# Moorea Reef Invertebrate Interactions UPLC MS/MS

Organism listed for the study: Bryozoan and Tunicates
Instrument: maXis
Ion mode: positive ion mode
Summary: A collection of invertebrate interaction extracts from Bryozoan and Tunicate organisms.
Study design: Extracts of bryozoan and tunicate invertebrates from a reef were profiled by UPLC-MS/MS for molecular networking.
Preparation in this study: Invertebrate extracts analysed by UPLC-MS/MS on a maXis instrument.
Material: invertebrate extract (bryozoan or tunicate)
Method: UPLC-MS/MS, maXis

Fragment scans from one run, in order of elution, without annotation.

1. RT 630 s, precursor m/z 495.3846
226.955   10000
158.962   8730
495.379   2477
252.722   1571
435.355   1541
173.128   1510
189.160   1510
383.325   1510
219.129   1450
119.085   1329

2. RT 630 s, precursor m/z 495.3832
158.964   10000
495.378   4719
226.951   4160
174.921   2133
413.945   1748
123.044   1678
133.096   1643
319.390   1643
358.145   1609
406.336   1573

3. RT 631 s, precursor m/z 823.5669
184.072   10000
804.550   7915
805.547   6260
762.528   4478
820.622   4172
395.971   3926
761.523   3804
760.706   3621
355.245   3130
297.282   3005

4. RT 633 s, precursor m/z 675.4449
675.441   10000
673.537   2443
593.435   1781
661.595   1680
672.534   1476
268.966   1349
358.233   1349
397.333   1298
643.952   1272
657.524   1272

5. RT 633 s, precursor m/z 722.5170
359.256   10000
363.285   2214
364.251   1744
226.958   1700
360.264   1477
290.283   1454
125.055   1276
357.881   1252
365.256   1252
202.181   1230

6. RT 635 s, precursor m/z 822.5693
804.550   10000
805.560   7393
184.073   5273
200.877   4729
763.501   3369
761.501   3315
819.672   3098
819.615   2988
184.098   2881
147.013   2827

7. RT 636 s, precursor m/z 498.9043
158.962   10000
226.950   4893
497.318   2477
87.924   1578
324.254   1578
393.092   1578
228.953   1393
294.952   1362
353.184   1238
497.393   1207

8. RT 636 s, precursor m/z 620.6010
620.598   10000
336.325   4675
311.293   2727
337.328   1904
153.087   1646
570.889   1428
617.486   1299
241.221   1255
118.078   1234
421.303   1212

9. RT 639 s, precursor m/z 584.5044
584.501   10000
311.295   5273
582.585   3311
109.098   1721
283.260   1699
226.951   1677
298.318   1263
135.079   1177
476.384   1177
449.457   1111

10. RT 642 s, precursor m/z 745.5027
184.074   10000
701.452   6001
164.007   5127
200.950   4624
745.498   4500
226.954   4250
603.465   3667
675.462   3083
702.461   2917
677.454   2625

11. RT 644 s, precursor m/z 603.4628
226.951   10000
603.460   9443
249.113   7642
601.513   5220
568.353   3975
240.230   3479
473.433   3416
583.548   3105
565.540   3044
265.107   2981

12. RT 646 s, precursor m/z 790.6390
610.578   10000
184.073   8750
629.588   8750
628.581   8374
611.574   7124
788.609   5312
362.921   4126
788.503   4126
342.335   3938
787.584   3938

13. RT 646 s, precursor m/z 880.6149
812.621   10000
813.743   3423
814.626   3423
813.620   3369
308.078   2935
287.124   2717
345.215   2610
287.090   2500
162.137   2445
325.081   2391

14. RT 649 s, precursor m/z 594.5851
594.579   10000
338.343   6597
592.674   4810
283.259   4553
592.522   2893
337.165   2808
339.344   2766
445.229   2595
453.366   2510
591.405   2426

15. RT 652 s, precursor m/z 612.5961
612.590   10000
610.575   5278
365.337   3552
610.519   3411
609.327   3364
197.849   3083
171.109   2898
301.125   2524
311.299   2524
543.467   2477

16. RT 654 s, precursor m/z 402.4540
402.455   10000
193.083   2437
338.353   2385
158.961   2183
195.064   2133
345.225   2030
350.277   2030
305.246   1929
137.051   1879
243.943   1879

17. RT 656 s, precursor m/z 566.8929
226.950   10000
564.641   6333
158.966   4050
311.293   3042
312.322   2324
284.294   1328
228.959   1129
285.290   1116
226.986   1010
565.362   943

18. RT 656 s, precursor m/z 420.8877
158.963   10000
419.276   7109
419.235   6865
298.341   4700
419.314   4458
216.922   4158
401.296   3916
247.121   3252
271.698   3252
357.275   3071

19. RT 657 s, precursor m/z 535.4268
279.174   10000
533.332   7125
84.932   6703
390.366   6060
123.943   5849
247.181   5849
230.925   5741
533.461   5530
372.890   5211
204.117   5000

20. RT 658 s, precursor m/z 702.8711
226.951   10000
430.917   2168
294.937   1981
699.491   1421
158.965   1401
362.923   1271
227.951   1047
637.483   1047
286.147   991
163.075   916

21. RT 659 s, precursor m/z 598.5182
598.515   10000
226.951   3196
595.383   1423
158.962   1375
595.469   1208
119.085   977
583.483   960
283.304   927
298.923   844
523.279   844

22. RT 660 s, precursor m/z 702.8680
226.951   10000
294.938   2637
637.480   2455
362.925   2094
638.485   1130
381.785   1024
158.960   1009
155.068   889
175.000   889
127.110   844

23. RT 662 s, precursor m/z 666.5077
598.513   10000
599.521   4424
226.949   2128
600.516   1127
664.494   834
663.492   807
663.606   765
437.178   751
210.099   737
120.000   723

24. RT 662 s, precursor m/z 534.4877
534.480   10000
226.950   9888
531.389   6221
279.224   5776
177.166   5332
332.256   5225
246.160   5112
279.169   5112
507.185   5000
159.062   4888

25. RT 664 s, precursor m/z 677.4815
677.477   10000
142.944   5029
158.961   5029
482.534   3757
384.276   3635
675.487   3394
205.156   3333
157.099   2969
286.096   2969
517.336   2849

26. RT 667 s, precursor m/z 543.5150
543.512   10000
541.512   2683
540.544   2642
350.806   2114
540.611   2073
256.262   1992
528.402   1951
541.628   1951
135.012   1870
257.267   1870

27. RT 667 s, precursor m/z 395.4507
393.210   10000
261.151   7322
363.947   7182
119.083   6759
264.165   6479
109.100   6055
179.065   6055
181.085   6055
158.962   5775
282.171   5632

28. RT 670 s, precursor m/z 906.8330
430.910   10000
766.478   3079
566.893   2673
767.477   2494
226.950   2292
498.901   2180
431.914   1865
634.878   1865
363.931   1843
362.922   1798

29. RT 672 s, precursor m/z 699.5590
226.950   10000
699.555   4153
362.926   2881
158.963   2051
430.920   1136
403.191   1000
294.939   932
202.082   898
184.073   881
668.475   814

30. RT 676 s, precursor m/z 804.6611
642.608   10000
184.071   8027
624.596   4226
294.931   3992
644.648   3521
226.948   3381
802.679   3052
801.605   2957
208.044   2629
335.258   2629

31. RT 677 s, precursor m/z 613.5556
613.554   10000
283.263   2113
358.271   2083
611.537   1798
303.051   1766
226.959   1703
284.266   1545
291.204   1545
459.400   1545
135.006   1514

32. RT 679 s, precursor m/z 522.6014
183.060   10000
166.138   9287
179.075   8930
335.181   8574
173.116   8395
267.112   8217
520.587   8039
516.695   7861
144.996   7682
519.338   7326

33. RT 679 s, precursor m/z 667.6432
667.644   10000
311.299   7392
665.511   6264
362.928   6196
158.960   6053
383.365   4506
283.266   4366
165.088   4013
216.786   3802
325.210   3449

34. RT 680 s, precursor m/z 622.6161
622.612   10000
338.341   7407
311.291   4031
312.320   2819
283.270   2459
620.701   2394
619.529   2295
339.342   2262
620.590   2131
311.189   1999

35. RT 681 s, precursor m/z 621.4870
619.533   10000
621.486   9209
226.950   7368
311.292   5420
339.339   5054
338.338   4631
216.922   3894
589.461   3420
312.323   3369
313.322   3315

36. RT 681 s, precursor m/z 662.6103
662.606   10000
144.085   4031
226.949   3674
357.350   2908
255.976   2805
310.912   2805
356.344   2705
476.102   2705
394.314   2551
405.267   2500

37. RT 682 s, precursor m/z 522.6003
522.595   10000
520.821   1947
437.237   1873
456.305   1610
477.288   1536
191.098   1423
365.241   1423
223.154   1349
109.102   1273
347.131   1273

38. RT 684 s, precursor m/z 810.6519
257.228   10000
630.572   9517
245.236   8643
275.243   8643
258.230   8154
226.950   7378
231.212   7085
631.585   6309
132.086   6216
179.186   6118

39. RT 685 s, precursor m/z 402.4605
402.455   10000
276.314   2600
331.175   2242
333.297   1884
387.210   1838
283.261   1793
298.347   1793
226.950   1749
329.153   1749
261.148   1704

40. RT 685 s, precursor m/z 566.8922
226.951   10000
158.963   6216
564.644   4282
311.292   3086
564.422   1979
284.294   1848
564.923   1782
165.172   1370
312.325   1261
563.380   1261

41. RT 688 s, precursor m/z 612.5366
612.531   10000
226.950   532
582.834   302
284.292   278
256.100   259
135.116   254
209.040   249
283.255   244
166.063   240
597.382   240

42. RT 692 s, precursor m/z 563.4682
226.952   10000
158.964   4758
561.329   1194
309.217   1063
264.268   1008
357.139   952
314.874   895
278.285   877
222.213   858
448.829   840

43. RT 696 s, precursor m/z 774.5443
226.951   10000
362.924   8545
430.916   8506
774.542   4561
705.496   4407
731.484   3562
184.076   3218
706.528   2566
771.630   2413
213.007   2031

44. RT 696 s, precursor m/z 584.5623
581.670   10000
582.664   3518
283.264   2903
580.669   2288
157.099   1759
244.921   1700
584.566   1583
275.214   1554
557.542   1525
573.552   1525

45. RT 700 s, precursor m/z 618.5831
338.341   10000
312.326   5981
618.580   5259
313.327   3643
615.494   2991
311.300   2336
616.519   1753
345.174   1683
158.962   1649
306.231   1649

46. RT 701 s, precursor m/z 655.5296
655.526   10000
589.478   2534
590.491   696
318.303   602
544.037   540
553.018   529
243.937   519
387.311   519
248.249   498
493.377   498

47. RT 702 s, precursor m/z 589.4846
589.482   10000
587.440   3088
95.089   2439
321.240   2317
226.958   2195
235.234   2195
292.245   1992
457.304   1951
489.329   1951
171.135   1910

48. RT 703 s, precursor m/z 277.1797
171.965   10000
178.971   6289
212.021   5566
226.030   5361
179.962   5156
214.015   3813
254.070   3711
257.270   3298
169.966   2681
197.838   1237

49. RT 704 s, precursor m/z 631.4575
226.951   10000
563.462   3250
158.964   2277
564.473   1617
362.927   1398
294.941   1130
135.116   942
628.573   927
112.110   911
189.797   895

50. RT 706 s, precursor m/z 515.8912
158.966   10000
226.953   7979
460.333   5317
514.296   5317
68.002   5107
456.195   5107
200.941   4893
276.949   4788
413.188   4148
130.085   4043

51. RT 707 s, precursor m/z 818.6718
184.075   10000
639.607   8569
656.622   7739
638.607   6489
657.621   5181
226.955   5000
158.963   3572
758.519   3274
816.589   3274
465.228   3096

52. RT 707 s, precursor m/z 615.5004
255.124   10000
219.138   5794
255.230   5794
181.128   5342
387.143   5342
298.910   5228
340.357   5228
613.593   4658
461.760   4317
612.556   4203

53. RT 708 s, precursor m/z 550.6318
550.627   10000
100.091   603
313.189   603
205.151   510
514.310   510
361.205   492
177.129   482
226.950   482
480.731   482
548.619   482

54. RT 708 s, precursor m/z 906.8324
840.649   10000
430.914   6221
226.953   6167
498.901   5278
767.490   4973
841.657   4307
362.929   2583
566.887   2527
431.913   2111
842.678   2028

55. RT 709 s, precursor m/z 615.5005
615.496   10000
613.540   5669
312.325   3999
226.948   2944
295.785   2722
313.347   2612
544.515   2556
359.271   2500
308.905   2444
321.133   2444

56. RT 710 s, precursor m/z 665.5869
226.947   10000
362.919   6289
264.155   4243
511.399   3865
220.107   3789
158.969   3711
663.501   3635
301.287   3484
463.205   3484
167.059   3408

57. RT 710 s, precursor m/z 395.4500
393.214   10000
237.110   7995
326.232   7140
93.071   6713
392.290   6713
167.141   6285
226.943   6285
192.067   5999
305.211   5569
180.983   5427

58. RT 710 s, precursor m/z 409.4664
407.210   10000
407.245   5039
137.054   4285
409.467   3984
163.108   3608
138.068   3533
181.119   3384
123.039   3157
393.351   2932
208.956   2708

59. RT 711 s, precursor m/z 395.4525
318.036   10000
393.215   9653
249.111   8451
163.154   8275
180.982   7586
261.260   7586
305.253   7586
277.131   7243
162.101   7067
261.138   7067

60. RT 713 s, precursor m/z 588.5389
588.534   10000
288.291   5454
149.067   5039
245.119   3884
254.055   3884
562.238   3801
563.352   3801
323.168   3635
283.271   3555
298.353   3555

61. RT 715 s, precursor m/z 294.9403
158.964   10000
196.108   3108
226.957   2703
235.136   2612
159.971   2028
234.159   1847
217.044   1757
127.856   1577

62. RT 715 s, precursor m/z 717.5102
359.257   10000
158.962   5322
649.528   5107
123.115   3862
362.925   3777
279.267   3562
184.073   3218
226.950   3047
650.529   2917
129.847   2576

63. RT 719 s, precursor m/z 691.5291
691.524   10000
623.497   8589
311.259   7515
624.502   6553
626.552   4634
688.628   4519
621.416   3728
362.940   3389
547.539   2937
624.472   2769

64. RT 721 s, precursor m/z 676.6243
676.628   10000
362.923   8193
309.245   3547
242.932   3420
337.096   3162
520.318   3096
270.975   3032
312.183   3032
249.149   2969
281.166   2969

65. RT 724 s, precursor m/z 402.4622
400.292   10000
295.149   8474
337.161   8261
400.392   8261
269.140   7823
200.972   7604
327.167   7392
278.158   7173
345.269   7173
357.118   6304

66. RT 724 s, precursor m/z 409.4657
409.469   10000
407.247   4253
343.129   4094
348.210   4016
162.958   3857
132.991   3701
226.952   3701
233.778   3623
270.961   3464
130.155   3386

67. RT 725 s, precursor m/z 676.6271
676.624   10000
158.962   3940
542.971   3796
242.925   3650
424.193   3430
672.719   3430
294.961   3357
226.954   3213
311.244   3213
363.927   3213

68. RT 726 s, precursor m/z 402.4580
402.458   10000
160.987   2705
200.026   2397
387.194   2397
177.087   2194
325.924   2092
165.922   1990
188.979   1990
400.227   1990
347.291   1887

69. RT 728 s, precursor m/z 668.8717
362.924   10000
226.948   8696
430.908   4658
666.641   4224
666.578   4163
277.178   3665
665.585   3230
90.976   3105
242.919   2920
498.887   2920

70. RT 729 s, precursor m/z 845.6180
845.606   10000
781.583   5669
226.953   5591
592.432   4883
175.146   4802
147.133   4724
784.588   4724
135.114   4646
335.272   4568
334.261   4253

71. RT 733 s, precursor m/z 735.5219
667.529   10000
733.528   9448
668.523   8101
158.963   6196
184.076   6011
226.950   4968
430.907   3865
481.237   3496
735.523   3435
437.266   3252

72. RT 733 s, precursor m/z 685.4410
683.602   10000
226.949   7019
683.644   6524
311.257   4782
201.170   3044
158.961   2983
623.465   2920
207.126   2858
312.262   2858
670.584   2858

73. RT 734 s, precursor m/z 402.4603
252.150   10000
53.008   8369
164.149   8185
316.198   7275
245.106   7096
265.972   7096
289.176   7096
302.137   7096
347.253   7096
275.699   6912

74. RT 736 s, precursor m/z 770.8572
226.950   10000
362.924   8237
430.916   4946
498.901   1545
363.932   1414
184.072   1401
430.981   898
570.878   886
294.938   814
637.510   778

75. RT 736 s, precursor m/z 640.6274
640.622   10000
226.949   2979
311.299   2878
312.323   2283
638.520   1960
637.529   1638
164.090   1415
575.335   1241
315.173   1216
443.774   1141

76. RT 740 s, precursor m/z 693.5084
625.518   10000
216.926   4019
226.951   4019
626.515   3538
538.575   2795
366.905   2489
312.267   2314
561.601   2314
439.335   2052
441.301   2009

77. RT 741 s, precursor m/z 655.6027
655.599   10000
158.961   7266
226.952   6494
591.498   6152
165.126   4871
107.086   4529
221.115   4443
653.571   4358
182.197   4102
222.157   4102

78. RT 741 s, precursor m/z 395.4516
395.447   10000
325.123   2576
393.215   2274
393.305   2189
325.177   2103
177.097   2061
207.103   2017
294.176   2017
235.130   1974
180.982   1760

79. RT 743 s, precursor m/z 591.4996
591.494   10000
589.508   938
133.087   800
313.266   759
311.290   717
312.329   717
227.118   704
388.178   662
493.837   662
489.479   635

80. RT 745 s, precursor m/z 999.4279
226.950   10000
362.924   8564
430.916   5000
294.934   2966
430.988   1045
435.351   970
591.496   933
153.158   914
205.085   840
227.957   840

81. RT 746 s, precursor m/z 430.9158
158.965   10000
226.947   5557
90.977   3044
429.326   1770
115.939   1729
228.974   1687
405.186   1646
251.124   1605
416.734   1564
311.301   1482

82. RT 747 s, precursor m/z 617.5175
615.580   10000
311.303   8127
615.529   7347
110.129   7190
504.430   7033
234.221   6876
312.328   6876
536.507   6876
257.155   6719
361.223   6562

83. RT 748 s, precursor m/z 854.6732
854.665   10000
447.905   3386
226.948   3145
430.923   2944
184.070   2864
177.121   2379
284.290   2299
294.935   2097
785.558   2057
788.560   2057

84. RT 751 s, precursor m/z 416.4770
416.471   10000
214.991   6141
263.169   5711
219.054   5282
203.118   4714
186.013   4571
299.349   4428
374.177   4428
283.109   4285
414.263   4141

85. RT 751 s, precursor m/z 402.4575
402.455   10000
400.206   4922
168.896   3999
297.816   3845
395.080   3691
318.980   3076
198.989   2922
322.831   2847
301.207   2384
214.119   2230

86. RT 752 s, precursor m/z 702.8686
226.951   10000
362.925   2415
430.913   2365
158.964   1399
294.937   1107
227.956   845
635.583   694
637.507   634
292.227   594
267.085   523

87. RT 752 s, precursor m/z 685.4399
685.433   10000
311.255   9907
226.951   7300
683.605   3887
325.281   3696
617.507   2986
270.980   2891
169.810   2417
268.951   2275
471.378   2228

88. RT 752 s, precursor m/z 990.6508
854.669   10000
855.678   7729
226.952   6440
225.946   4470
988.712   4470
155.105   4319
165.054   3865
135.079   3635
226.997   3560
839.892   3560

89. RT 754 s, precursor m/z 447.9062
178.986   10000
167.067   4736
275.145   4473
445.250   3948
188.983   3860
108.947   3684
239.755   3684
400.412   3684
224.094   3596
226.947   3596

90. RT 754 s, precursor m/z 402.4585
402.454   10000
153.054   2122
370.272   1991
165.090   1948
283.277   1862
284.266   1862
400.380   1775
350.318   1472
158.981   1428
376.958   1428

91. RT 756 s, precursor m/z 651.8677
226.952   10000
242.925   3350
362.965   2925
62.893   2595
158.964   2500
200.956   2123
342.172   2123
361.277   2029
218.917   1981
227.961   1981

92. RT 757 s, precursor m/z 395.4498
395.448   10000
283.271   2222
138.139   2000
180.075   2000
158.966   1956
393.257   1956
216.947   1912
299.347   1823
123.110   1733
226.950   1555

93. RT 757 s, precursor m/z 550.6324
550.630   10000
158.963   760
267.122   706
226.951   677
547.858   677
277.067   664
483.382   664
413.274   636
532.663   636
175.039   623

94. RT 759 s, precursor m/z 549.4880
549.484   10000
298.349   2964
158.969   2593
376.263   2593
530.127   2454
117.955   2314
172.094   2268
261.022   2268
180.988   2130
277.171   2130

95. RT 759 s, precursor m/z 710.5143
226.951   10000
361.270   7627
643.527   6152
667.467   6152
710.523   5898
147.114   4294
362.933   3333
668.474   3142
669.076   3142
708.493   3142

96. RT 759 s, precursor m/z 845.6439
226.951   10000
158.962   5616
430.915   4384
201.170   4042
500.362   3903
221.133   3836
108.087   3632
334.268   3632
256.266   3493
499.897   3358

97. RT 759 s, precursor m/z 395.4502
395.452   10000
180.996   3291
189.097   3291
189.053   3044
107.965   2856
254.226   2732
164.077   2671
178.992   2610
180.013   2610
376.255   2610

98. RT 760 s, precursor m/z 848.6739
846.641   10000
500.362   8740
532.391   7573
93.077   7183
362.927   7085
430.919   6309
592.434   5923
845.647   5923
226.951   5728
838.827   5728

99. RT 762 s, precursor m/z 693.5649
226.951   10000
430.913   5028
352.902   3759
538.589   3759
691.525   3537
294.985   3150
169.034   2984
379.290   2819
226.988   2653
282.314   2653

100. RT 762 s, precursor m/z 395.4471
377.209   10000
361.185   8975
393.212   8975
210.096   8773
393.186   8773
193.083   8368
178.992   8159
278.205   8159
395.448   8159
350.157   7957
